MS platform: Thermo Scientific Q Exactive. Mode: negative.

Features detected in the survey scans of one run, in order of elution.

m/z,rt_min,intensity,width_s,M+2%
149.945,15.41,2.4e5,56,-
260.976,15.41,1.3e5,115,-
126.905,15.42,1.8e5,11,-
156.998,15.42,1.1e5,2,-
175.061,15.42,4.7e4,12,-
171.958,15.42,4.1e4,28,-
98.974,15.44,8.7e4,5,-
105.955,15.44,8.3e4,12,-
118.993,15.46,3.9e5,8,-
346.260,15.46,1.1e5,2,-
133.051,15.47,6.0e4,35,-
141.071,15.47,5.5e4,9,-
132.982,15.47,5.3e4,28,-
96.960,15.49,3.0e5,11,-
180.952,15.49,4.1e4,109,-
119.077,15.50,4.2e5,11,-
254.959,15.50,4.4e4,18,-
147.030,15.51,3.1e5,13,-
111.009,15.53,4.0e5,7,-
314.905,15.53,4.0e5,19,-
174.992,15.53,1.6e5,32,-
434.864,15.53,1.0e5,11,-
352.213,15.53,1.0e5,2,-
505.988,15.53,1.0e5,11,-
143.916,15.53,7.1e4,17,-
238.981,15.53,6.5e4,18,-
314.946,15.53,6.1e4,17,-
456.846,15.53,4.9e4,11,-
182.092,15.53,4.8e4,7,-
396.854,15.53,4.6e4,26,-
554.823,15.53,4.4e4,4,-
96.939,15.54,2.1e5,3,-
184.985,15.54,7.3e4,9,-
186.965,15.54,6.7e4,5,-
532.841,15.54,6.6e4,9,-
118.994,15.55,3.8e5,8,-
114.934,15.55,6.2e4,7,-
136.892,15.55,5.9e4,6,-
116.983,15.55,5.3e4,98,-
119.018,15.56,4.0e5,2,-
158.939,15.56,1.4e5,16,-
122.025,15.56,1.1e5,9,-
198.893,15.56,5.7e4,4,-
197.895,15.57,2.1e5,5,-
138.980,15.57,9.3e4,6,-
608.836,15.57,7.1e4,7,-
414.846,15.57,6.3e4,9,-
534.804,15.57,5.3e4,16,-
80.963,15.57,4.8e4,10,-
630.818,15.57,4.8e4,6,-
390.900,15.58,3.8e5,5,-
412.882,15.58,2.7e5,12,-
334.880,15.58,2.6e5,13,-
510.859,15.58,1.7e5,8,-
488.877,15.58,1.4e5,5,-
512.822,15.58,1.3e5,8,-
158.925,15.58,6.0e4,8,-
586.854,15.58,5.1e4,4,-
98.974,15.59,3.2e5,13,-
242.080,15.59,8.5e4,6,-
610.800,15.59,8.5e4,5,-
432.856,15.60,9.5e4,11,-
96.939,15.61,3.8e5,9,-
122.025,15.61,8.4e4,2,-
78.936,15.61,5.6e4,11,-
97.974,15.63,5.5e4,21,-
155.063,15.64,4.2e4,7,-
352.890,15.65,1.5e5,19,-
87.020,15.65,1.3e5,35,-
454.838,15.65,8.7e4,31,-
278.949,15.66,8.4e4,62,-
394.846,15.66,5.3e4,27,-
165.078,15.66,4.3e4,3,-
236.903,15.67,1.1e5,65,-
116.044,15.67,7.1e4,113,-
169.098,15.67,6.3e4,4,-
132.946,15.67,6.0e4,15,-
94.991,15.67,5.3e4,11,-
96.960,15.69,3.4e5,4,-
97.000,15.69,2.3e5,7,-
122.025,15.70,1.2e5,6,-
126.031,15.70,5.3e4,17,-
154.940,15.73,4.6e4,10,-
102.056,15.74,3.9e5,26,-
120.067,15.74,3.2e5,3,-
235.181,15.74,2.8e5,2,-
221.066,15.74,2.5e5,3,-
97.041,15.74,2.4e5,3,-
88.040,15.74,2.4e5,44,-
208.082,15.74,2.2e5,3,-
191.056,15.74,2.1e5,2,-
234.098,15.74,2.0e5,3,-
220.082,15.74,1.9e5,2,-
177.040,15.74,1.8e5,5,-
104.035,15.74,1.8e5,4,-
346.260,15.74,1.8e5,2,-
169.098,15.74,1.7e5,2,-
179.056,15.74,1.6e5,4,-
185.093,15.74,1.6e5,3,-
181.062,15.74,1.5e5,3,-
